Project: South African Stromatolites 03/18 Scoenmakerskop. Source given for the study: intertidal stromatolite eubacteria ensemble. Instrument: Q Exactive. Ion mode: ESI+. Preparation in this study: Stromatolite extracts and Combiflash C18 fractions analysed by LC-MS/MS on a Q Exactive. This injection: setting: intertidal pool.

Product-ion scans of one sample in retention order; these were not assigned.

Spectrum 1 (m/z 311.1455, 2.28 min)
123.042 (5)
181.084 (6)
217.081 (9)
219.097 (4)
249.107 (100)
253.105 (57)
281.133 (9)
311.146 (78)

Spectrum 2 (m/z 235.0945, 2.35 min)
86.097 (100)
203.118 (17)
235.094 (14)

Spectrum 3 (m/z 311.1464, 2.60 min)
91.905 (5)
123.042 (12)
179.068 (15)
181.084 (21)
249.107 (70)
253.106 (12)
279.120 (7)
293.135 (6)
311.146 (100)

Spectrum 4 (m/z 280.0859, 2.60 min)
86.060 (4)
111.026 (24)
113.060 (8)
159.030 (24)
239.089 (100)
280.087 (4)

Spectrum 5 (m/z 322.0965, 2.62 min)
84.960 (33)
102.970 (5)
209.086 (7)
227.096 (14)
253.075 (11)
263.059 (6)
271.085 (25)
281.070 (47)
289.096 (4)
299.080 (100)
317.092 (21)
322.096 (9)

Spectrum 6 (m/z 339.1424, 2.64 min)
129.833 (2)
193.084 (3)
209.080 (6)
247.131 (6)
249.110 (70)
249.137 (3)
321.167 (25)
339.143 (100)

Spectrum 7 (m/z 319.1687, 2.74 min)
151.073 (4)
163.073 (56)
177.089 (2)
181.084 (12)
195.099 (20)
207.099 (2)
225.110 (23)
239.125 (5)
257.136 (2)
259.144 (2)
287.139 (55)
319.166 (100)

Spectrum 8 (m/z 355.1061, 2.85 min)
185.055 (2)
217.081 (4)
249.108 (4)
263.122 (4)
293.134 (64)
325.096 (10)
325.159 (5)
355.106 (100)

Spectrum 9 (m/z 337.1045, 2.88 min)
84.889 (3)
161.097 (4)
279.122 (9)
337.105 (100)

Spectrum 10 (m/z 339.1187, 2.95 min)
122.098 (18)
137.096 (24)
177.052 (26)
235.094 (100)
281.100 (21)
321.167 (49)
339.117 (68)

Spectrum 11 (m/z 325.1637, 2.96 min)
94.032 (3)
123.041 (6)
149.883 (3)
163.074 (7)
167.068 (9)
185.079 (4)
211.095 (18)
232.928 (3)
237.112 (4)
267.121 (6)
325.163 (100)

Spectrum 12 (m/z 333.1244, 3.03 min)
163.073 (41)
165.088 (2)
177.089 (3)
195.099 (5)
207.099 (2)
225.110 (13)
239.125 (5)
260.107 (3)
288.102 (6)
289.098 (5)
290.082 (11)
315.112 (4)
333.124 (100)

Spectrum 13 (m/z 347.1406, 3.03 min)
163.073 (100)
177.089 (17)
207.099 (6)
209.115 (9)
239.126 (31)
347.140 (14)

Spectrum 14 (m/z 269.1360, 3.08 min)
163.073 (86)
177.089 (100)
207.099 (15)

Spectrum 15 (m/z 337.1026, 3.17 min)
78.936 (3)
109.065 (3)
128.013 (2)
128.080 (2)
139.074 (3)
258.302 (2)
337.105 (100)

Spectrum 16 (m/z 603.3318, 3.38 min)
151.073 (10)
163.073 (24)
165.089 (25)
177.089 (99)
195.099 (25)
207.099 (100)
209.115 (4)
225.110 (7)
239.125 (23)
253.141 (8)
269.135 (9)
283.152 (64)
301.162 (16)
315.177 (7)

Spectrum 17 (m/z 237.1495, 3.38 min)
91.054 (4)
93.070 (3)
99.044 (3)
107.086 (2)
109.065 (3)
119.086 (2)
121.065 (4)
131.086 (3)
135.080 (4)
135.117 (2)
137.060 (5)
139.076 (3)
159.092 (3)
159.117 (23)
161.097 (2)
163.075 (7)
173.133 (3)
177.128 (6)
181.086 (14)
191.143 (2)
219.138 (8)
237.146 (100)

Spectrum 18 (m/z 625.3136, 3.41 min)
151.847 (4)
209.936 (5)
216.119 (4)
217.081 (6)
249.107 (27)
261.108 (11)
293.133 (9)
332.238 (5)
337.161 (49)
369.186 (38)
563.278 (100)
595.303 (27)

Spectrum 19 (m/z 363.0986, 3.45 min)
90.977 (4)
163.073 (14)
177.089 (10)
207.099 (9)
234.055 (5)
269.135 (5)
277.061 (22)
303.076 (5)
305.056 (100)
345.087 (4)
363.099 (9)

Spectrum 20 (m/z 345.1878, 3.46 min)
163.073 (49)
177.089 (100)
207.099 (43)
239.125 (6)
253.141 (4)

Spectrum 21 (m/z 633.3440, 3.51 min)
163.073 (67)
165.089 (6)
177.089 (97)
181.084 (4)
195.099 (15)
207.099 (100)
209.115 (5)
223.131 (7)
225.110 (21)
237.110 (4)
239.125 (30)
253.142 (15)
269.136 (26)
283.152 (38)
301.162 (13)
315.178 (6)
539.279 (4)

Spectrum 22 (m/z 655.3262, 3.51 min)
104.142 (3)
163.070 (3)
217.081 (37)
236.037 (4)
247.109 (3)
249.108 (28)
261.108 (35)
279.117 (4)
293.134 (60)
325.161 (26)
337.159 (68)
369.185 (26)
531.251 (33)
563.277 (100)
593.288 (6)
595.300 (20)
607.303 (6)

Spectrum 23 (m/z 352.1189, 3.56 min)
75.044 (100)
137.060 (4)
277.074 (4)
279.111 (53)
297.121 (24)
311.137 (40)
320.137 (4)

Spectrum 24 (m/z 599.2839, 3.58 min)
75.106 (4)
103.086 (4)
140.144 (11)
240.900 (4)
279.111 (58)
297.122 (29)
311.137 (100)
460.411 (5)

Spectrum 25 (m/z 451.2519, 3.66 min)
177.089 (100)
193.120 (3)
207.099 (70)
253.141 (8)
267.121 (4)
283.152 (34)
301.162 (7)
329.194 (7)

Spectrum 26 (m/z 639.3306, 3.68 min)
150.899 (4)
177.089 (5)
249.108 (6)
293.133 (33)
312.062 (4)
337.160 (100)
369.186 (44)
639.329 (95)

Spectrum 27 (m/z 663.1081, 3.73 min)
84.960 (6)
304.064 (7)
320.059 (6)
322.075 (11)
336.055 (5)
338.070 (3)
340.086 (4)
348.056 (3)
366.066 (7)
374.034 (80)
392.045 (100)
410.055 (3)
415.061 (8)

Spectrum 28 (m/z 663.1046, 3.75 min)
84.960 (7)
304.063 (5)
320.060 (5)
322.075 (11)
336.054 (6)
338.071 (4)
340.086 (4)
364.049 (3)
366.065 (5)
374.034 (73)
392.045 (100)
415.060 (8)

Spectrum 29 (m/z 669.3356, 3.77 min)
82.969 (3)
91.903 (4)
163.073 (5)
177.088 (6)
217.082 (6)
249.108 (3)
261.108 (12)
293.134 (100)
293.161 (3)
312.063 (30)
325.159 (17)
334.046 (6)
337.160 (73)
369.187 (31)
506.875 (3)
575.280 (6)
607.303 (74)
616.063 (3)
639.331 (50)

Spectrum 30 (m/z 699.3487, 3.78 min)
163.073 (6)
177.088 (6)
261.107 (35)
293.133 (23)
325.159 (9)
337.160 (61)
369.186 (18)
413.211 (3)
575.278 (47)
607.304 (100)
639.330 (19)

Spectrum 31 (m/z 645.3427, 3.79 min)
82.109 (3)
85.028 (3)
130.151 (3)
137.060 (4)
163.073 (40)
177.089 (100)
207.099 (94)
223.131 (9)
239.125 (13)
253.141 (10)
269.135 (20)
283.151 (30)
301.161 (5)
312.064 (7)
415.207 (5)
475.228 (9)
521.269 (4)

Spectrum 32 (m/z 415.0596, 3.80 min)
84.960 (18)
302.050 (3)
304.066 (7)
318.044 (4)
320.060 (8)
322.076 (18)
336.055 (8)
338.070 (8)
340.086 (6)
354.067 (4)
364.050 (5)
366.064 (7)
374.034 (81)
392.044 (100)
415.061 (10)

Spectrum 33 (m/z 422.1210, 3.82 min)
98.037 (5)
159.042 (36)
177.088 (8)
191.138 (6)
197.045 (21)
210.017 (15)
213.039 (14)
225.040 (82)
253.009 (11)
253.035 (100)
268.767 (6)
285.061 (81)
286.069 (39)
422.123 (43)

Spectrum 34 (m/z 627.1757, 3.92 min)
121.028 (9)
137.060 (100)
234.092 (4)
248.071 (13)
262.088 (4)
276.065 (16)
290.081 (9)
304.095 (4)
320.093 (4)
389.130 (10)
433.118 (4)
435.131 (6)
436.118 (8)
457.122 (4)
461.109 (5)
493.153 (4)
521.153 (7)
523.166 (9)
549.142 (12)
551.164 (8)
577.141 (6)
595.148 (7)

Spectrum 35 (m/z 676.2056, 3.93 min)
91.904 (4)
195.943 (3)
294.014 (3)
312.064 (5)
387.174 (4)
446.116 (3)
626.171 (5)
643.173 (52)
644.179 (57)
676.206 (100)

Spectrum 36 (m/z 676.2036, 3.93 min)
91.904 (5)
96.134 (3)
108.918 (3)
121.028 (3)
234.153 (4)
312.063 (6)
320.033 (5)
582.564 (4)
643.171 (45)
644.180 (60)
676.207 (100)

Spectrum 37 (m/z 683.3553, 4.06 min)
91.902 (4)
163.073 (5)
177.089 (8)
207.099 (9)
221.092 (4)
261.107 (4)
329.134 (5)
337.159 (15)
369.187 (5)
413.212 (6)
461.291 (6)
651.329 (13)
683.357 (100)

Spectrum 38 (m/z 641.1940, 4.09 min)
121.028 (10)
137.060 (100)
274.275 (4)
314.082 (14)
389.128 (7)
401.129 (7)
410.102 (7)
417.124 (37)
445.118 (8)
505.140 (5)
591.121 (6)

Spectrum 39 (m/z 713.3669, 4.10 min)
177.089 (10)
207.100 (6)
261.107 (5)
293.133 (3)
337.160 (100)
369.186 (57)
413.213 (6)
651.330 (93)
683.357 (28)
713.367 (3)

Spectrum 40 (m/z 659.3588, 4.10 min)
137.060 (4)
163.073 (15)
177.089 (100)
193.119 (3)
207.099 (89)
223.131 (4)
237.109 (4)
239.126 (8)
253.141 (9)
269.135 (6)
283.152 (44)
290.081 (5)
301.162 (10)

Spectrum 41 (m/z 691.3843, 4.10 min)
163.073 (25)
177.088 (100)
207.099 (92)
237.110 (3)
239.125 (13)
253.141 (10)
269.137 (5)
283.152 (48)
301.162 (11)
329.194 (3)
377.214 (4)

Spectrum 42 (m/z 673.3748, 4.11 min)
121.029 (3)
137.060 (23)
177.088 (100)
204.065 (23)
207.099 (88)
253.143 (4)
283.151 (50)
301.162 (9)
389.125 (5)
641.215 (4)

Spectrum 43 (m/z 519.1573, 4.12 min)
137.060 (100)
230.248 (23)
295.088 (6)
323.082 (6)
340.085 (6)
355.108 (4)
383.103 (15)
417.123 (4)

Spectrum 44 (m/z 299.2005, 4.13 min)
91.054 (21)
93.070 (21)
107.049 (31)
117.070 (23)
129.070 (32)
131.086 (20)
133.101 (19)
143.086 (28)
145.101 (20)
157.102 (24)
169.101 (35)
171.117 (22)
183.117 (21)
185.096 (26)
187.112 (42)
197.134 (19)
201.127 (20)
211.112 (21)
229.122 (36)
263.180 (22)
281.190 (32)
299.204 (100)

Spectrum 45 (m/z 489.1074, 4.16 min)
295.087 (13)
343.125 (5)
361.135 (20)
371.118 (11)
372.126 (3)
387.113 (4)
389.129 (43)
399.112 (5)
416.116 (15)
417.124 (100)
445.118 (6)
489.107 (8)

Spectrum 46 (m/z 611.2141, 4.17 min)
121.029 (14)
137.060 (9)
144.045 (19)
290.082 (22)
352.133 (34)
380.128 (25)
411.112 (16)
412.120 (14)
429.124 (100)
439.108 (36)
443.139 (28)
471.135 (23)
490.168 (17)
491.178 (14)
505.152 (12)
506.163 (22)
519.171 (16)
533.148 (36)
534.158 (16)
547.166 (34)
561.146 (19)
565.179 (9)

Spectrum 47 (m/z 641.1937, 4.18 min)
91.905 (4)
107.050 (3)
120.852 (3)
121.028 (6)
137.060 (100)
188.035 (5)
202.050 (18)
285.351 (3)
314.082 (7)
389.130 (4)
401.129 (5)
417.123 (21)
429.122 (4)
445.119 (10)
457.117 (4)
461.149 (4)
470.219 (4)
505.150 (6)
609.170 (4)
618.187 (3)

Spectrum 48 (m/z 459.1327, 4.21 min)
144.045 (100)
314.081 (60)
385.134 (16)
389.127 (6)
395.120 (5)
396.125 (7)
403.141 (7)
412.121 (7)
413.128 (39)
415.140 (4)
416.115 (4)
430.127 (7)
431.136 (30)
441.124 (74)
444.113 (5)
459.134 (36)

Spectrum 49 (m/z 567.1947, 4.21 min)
107.049 (100)
121.029 (18)
236.108 (6)
246.092 (7)
262.086 (20)
264.066 (7)
274.087 (54)
288.066 (7)
399.156 (9)
414.139 (7)
415.145 (40)
429.125 (7)
442.129 (8)
443.140 (36)
461.151 (8)
493.156 (5)
503.141 (5)
504.148 (6)
505.156 (6)
521.144 (35)
549.144 (10)
567.190 (14)

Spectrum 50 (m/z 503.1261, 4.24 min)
110.895 (2)
188.034 (12)
202.050 (29)
273.079 (5)
274.087 (4)
359.119 (8)
360.127 (2)
387.113 (14)
388.121 (8)
397.102 (2)
398.102 (2)
399.114 (3)
414.103 (2)
415.108 (41)
416.116 (52)
443.103 (18)
444.110 (6)
445.121 (2)
447.136 (8)
461.113 (4)
475.128 (22)
503.124 (100)

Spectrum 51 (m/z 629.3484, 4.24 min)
177.088 (100)
207.099 (81)
253.140 (5)
269.137 (4)
283.152 (56)
301.162 (11)

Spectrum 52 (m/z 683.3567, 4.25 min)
337.160 (100)
369.186 (24)
683.354 (20)

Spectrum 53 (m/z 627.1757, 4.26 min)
107.049 (5)
121.029 (9)
137.060 (33)
274.086 (15)
295.088 (8)
314.081 (75)
361.133 (24)
371.118 (10)
377.130 (4)
387.111 (4)
389.129 (46)
390.112 (8)
391.120 (8)
392.130 (4)
401.130 (5)
405.123 (9)
416.115 (10)
417.124 (100)
448.115 (4)
495.173 (4)
523.164 (14)
535.168 (5)

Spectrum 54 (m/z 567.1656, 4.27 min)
107.049 (86)
121.029 (39)
133.065 (10)
236.108 (18)
246.091 (10)
262.087 (70)
274.087 (100)
280.098 (12)
288.066 (11)
309.103 (9)
327.112 (24)
378.112 (8)
387.149 (8)
399.110 (8)
415.147 (27)
429.123 (12)
433.157 (50)
443.142 (21)
504.148 (9)
505.157 (8)
521.147 (70)
549.147 (15)

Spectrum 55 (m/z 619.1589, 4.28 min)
91.905 (3)
200.936 (4)
248.031 (7)
266.043 (7)
280.058 (52)
312.062 (6)
326.079 (3)
358.104 (7)
366.133 (5)
390.114 (3)
423.094 (4)
439.106 (11)
441.120 (7)
467.087 (4)
473.110 (5)
482.108 (4)
498.118 (3)
501.144 (5)
527.118 (3)
559.148 (17)
587.144 (19)
619.154 (100)

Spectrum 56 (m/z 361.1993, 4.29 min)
81.070 (6)
91.905 (9)
95.086 (7)
99.044 (5)
121.102 (5)
143.087 (5)
311.102 (8)
325.215 (6)
329.170 (6)
340.029 (6)
343.130 (15)
361.198 (100)

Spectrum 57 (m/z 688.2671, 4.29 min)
75.044 (4)
121.029 (3)
137.060 (12)
456.131 (3)
488.163 (4)
490.146 (3)
517.144 (3)
518.152 (6)
532.172 (5)
545.137 (6)
562.140 (9)
577.162 (4)
592.185 (6)
594.167 (35)
607.214 (4)
608.181 (4)
623.207 (5)
624.213 (70)
656.240 (100)

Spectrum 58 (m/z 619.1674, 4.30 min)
91.906 (5)
121.028 (5)
182.009 (5)
200.937 (11)
248.033 (8)
280.058 (62)
358.105 (10)
366.135 (7)
407.064 (17)
419.143 (8)
423.095 (14)
435.058 (6)
441.122 (9)
450.085 (5)
467.095 (46)
482.115 (26)
483.132 (6)
503.674 (5)
527.122 (7)
559.148 (25)
587.143 (21)
619.168 (100)

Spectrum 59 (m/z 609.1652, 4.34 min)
121.029 (12)
137.060 (100)
295.087 (4)
361.133 (12)
371.118 (4)
373.136 (5)
387.112 (5)
388.121 (7)
389.129 (32)
399.113 (4)
401.129 (6)
413.130 (3)
416.116 (16)
417.124 (58)
429.123 (5)
441.123 (10)
449.128 (4)
473.154 (6)
489.146 (4)
493.158 (5)
521.150 (20)
549.138 (9)

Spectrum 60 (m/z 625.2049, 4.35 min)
107.049 (27)
121.029 (23)
137.060 (100)
260.071 (20)
264.102 (44)
372.085 (12)
398.105 (27)
404.098 (51)
429.122 (16)
430.132 (58)
431.086 (51)
457.119 (23)
459.133 (16)
461.151 (21)
477.160 (17)
487.131 (17)
489.146 (41)
505.155 (33)
533.150 (48)
561.144 (28)
565.177 (29)
593.173 (39)

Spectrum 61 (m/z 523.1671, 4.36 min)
144.045 (74)
350.117 (9)
361.136 (6)
378.112 (6)
389.129 (100)
401.129 (6)
406.108 (5)
416.116 (4)
417.125 (3)
467.177 (5)
505.150 (3)
506.160 (4)
523.166 (18)

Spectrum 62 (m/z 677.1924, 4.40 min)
540.129 (100)
541.138 (3)
645.162 (22)
677.190 (60)

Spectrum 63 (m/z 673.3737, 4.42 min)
121.028 (3)
137.060 (7)
177.089 (100)
207.099 (81)
253.141 (4)
283.152 (44)
301.162 (8)
